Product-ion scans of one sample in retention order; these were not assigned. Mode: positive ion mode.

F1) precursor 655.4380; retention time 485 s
89.0605	2
124.0826	2
177.1100	2
196.8727	2
269.2457	12
270.2487	2
309.2768	13
310.2801	2
375.1963	2
655.4377	100

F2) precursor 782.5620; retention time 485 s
133.0851	12
307.2618	100
308.2648	17
309.2740	6
401.2660	43
402.2684	13
405.2951	15
765.5345	7
780.4798	10
780.9869	7

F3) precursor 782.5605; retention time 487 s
133.0883	10
307.2623	100
308.2650	17
309.2777	21
310.2802	12
401.2674	23
402.2669	8
405.2940	17
780.4837	70
780.9835	62

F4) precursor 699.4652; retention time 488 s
269.2470	3
270.2451	1
283.2595	1
284.2656	1
307.2616	3
308.2633	3
309.2683	1
325.2017	1
419.2216	1
699.4649	100

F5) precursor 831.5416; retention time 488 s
81.0722	3
281.2290	3
307.2623	8
308.2697	8
309.2793	11
403.2845	4
405.2921	5
449.3150	4
471.3521	3
831.5425	100

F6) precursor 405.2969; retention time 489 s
171.1239	4
173.0773	4
191.0061	4
228.8937	4
240.0907	4
319.1897	4
343.2567	5
403.2222	4
403.2814	68
405.2973	100

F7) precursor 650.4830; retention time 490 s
95.0853	5
101.0591	4
121.0997	5
133.0872	5
172.0961	6
186.1118	5
268.1147	12
307.2622	100
308.2653	22
309.2672	5

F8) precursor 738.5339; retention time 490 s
89.0577	7
133.0846	16
135.1170	8
177.1115	9
307.2614	100
308.2665	19
309.2728	9
379.2805	11
736.4559	45
736.9575	39

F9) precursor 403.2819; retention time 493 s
115.0785	3
133.0635	3
164.1563	3
171.1367	63
172.1388	11
321.2784	5
337.2050	4
337.2741	3
401.2778	6
403.2807	100

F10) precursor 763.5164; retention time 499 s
133.0812	1
283.2642	3
284.2644	4
285.2682	1
315.1646	1
337.2698	1
366.9313	1
485.3596	1
760.4356	1
763.5167	100

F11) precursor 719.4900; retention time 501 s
172.0972	2
283.2608	2
284.2659	3
335.2544	2
377.2651	2
485.3611	6
486.3600	3
659.2869	6
660.2888	3
719.4901	100

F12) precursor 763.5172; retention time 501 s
133.0876	2
254.0984	2
283.2609	4
284.2650	3
311.2966	2
377.2644	3
483.3470	2
485.3575	5
739.2649	2
763.5160	100

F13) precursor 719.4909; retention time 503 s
283.2629	5
284.2639	3
335.2554	6
336.2553	2
337.1052	2
404.2927	2
485.3578	6
659.2830	8
660.2833	4
719.4894	100

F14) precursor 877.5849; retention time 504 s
89.0602	1
133.0840	2
134.0902	1
309.2776	4
310.2814	5
311.2863	2
353.3048	1
873.6473	1
875.6212	1
877.5854	100

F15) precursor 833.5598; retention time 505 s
133.0837	1
178.1126	1
309.2769	5
310.2819	5
311.2819	1
581.8959	1
829.6035	1
830.5974	1
831.5403	1
833.5597	100

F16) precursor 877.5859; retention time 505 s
95.0865	1
240.0685	1
309.2771	7
310.2802	8
311.2854	2
335.2529	1
354.3157	1
485.3598	2
874.6351	1
877.5859	100

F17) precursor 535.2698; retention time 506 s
254.0990	1
309.2814	2
447.2216	1
463.2829	2
476.2594	6
477.2527	1
506.2246	2
507.2720	3
508.2861	1
535.2691	100

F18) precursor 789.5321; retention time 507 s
89.0610	1
133.0845	1
309.2772	5
310.2798	5
311.2846	2
786.5844	1
789.5331	100

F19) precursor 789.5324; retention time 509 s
133.0862	1
177.1092	1
184.0718	1
309.2767	5
310.2811	7
311.2834	2
786.5275	2
787.4625	1
787.5442	1
789.5316	100

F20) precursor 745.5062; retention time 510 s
133.0874	1
309.2778	4
310.2819	4
311.2870	2
351.2812	1
463.2570	1
742.5517	1
745.5063	100

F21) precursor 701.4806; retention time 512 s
133.0825	1
309.2762	3
310.2822	4
311.2820	3
312.2827	1
419.2234	1
659.2853	1
699.4701	1
701.4802	100

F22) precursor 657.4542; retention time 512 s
97.1029	1
133.0865	1
301.2108	1
309.2764	2
310.2804	2
311.2874	3
351.2888	1
648.9195	1
657.4546	100

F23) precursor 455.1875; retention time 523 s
87.0414	4
136.0778	4
177.0122	4
177.1180	4
190.1416	4
212.1051	4
278.1699	4
349.1914	4
393.2169	4
455.1885	100

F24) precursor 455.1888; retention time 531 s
172.0962	6
172.9884	4
173.0082	4
179.0892	6
186.1108	5
254.0956	4
271.1063	4
284.0496	4
393.2365	4
455.1874	100

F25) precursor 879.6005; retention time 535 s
145.0457	8
222.8910	7
237.1357	7
311.2896	19
312.2978	13
758.0350	7
875.5741	11
876.5837	10
877.5881	8
879.6010	100

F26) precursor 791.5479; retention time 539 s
151.0706	3
162.9105	3
184.0718	4
311.2930	3
312.2947	7
313.3053	4
606.5468	4
788.5109	5
789.5346	3
791.5476	100

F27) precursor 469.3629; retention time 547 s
126.0493	16
172.0943	32
174.9893	15
184.8875	25
186.0636	20
254.0983	24
279.1091	19
285.1263	15
407.1973	17
469.3612	100

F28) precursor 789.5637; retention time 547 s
108.0842	6
189.1423	5
206.0780	5
278.1898	5
296.0997	5
397.2736	8
413.2654	7
415.2840	6
555.2371	5
789.5611	100

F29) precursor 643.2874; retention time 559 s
82.9427	13
133.0827	13
160.1162	14
166.0876	11
172.0982	11
284.8186	10
495.3925	12
540.2539	14
641.4697	11
643.2874	100

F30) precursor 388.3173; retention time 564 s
101.0612	11
107.9645	12
118.9799	12
121.0380	11
133.0728	11
149.0227	100
150.0292	12
167.0359	18
189.0713	13
388.3202	23

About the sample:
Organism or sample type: Homo sapiens
MS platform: maXis (Bruker Daltonics maXis series)
Study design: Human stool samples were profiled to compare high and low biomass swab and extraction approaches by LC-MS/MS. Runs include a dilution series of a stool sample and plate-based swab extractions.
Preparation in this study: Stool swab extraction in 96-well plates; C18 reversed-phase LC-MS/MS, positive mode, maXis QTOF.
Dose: dilution factor 10
Material: human stool
Title: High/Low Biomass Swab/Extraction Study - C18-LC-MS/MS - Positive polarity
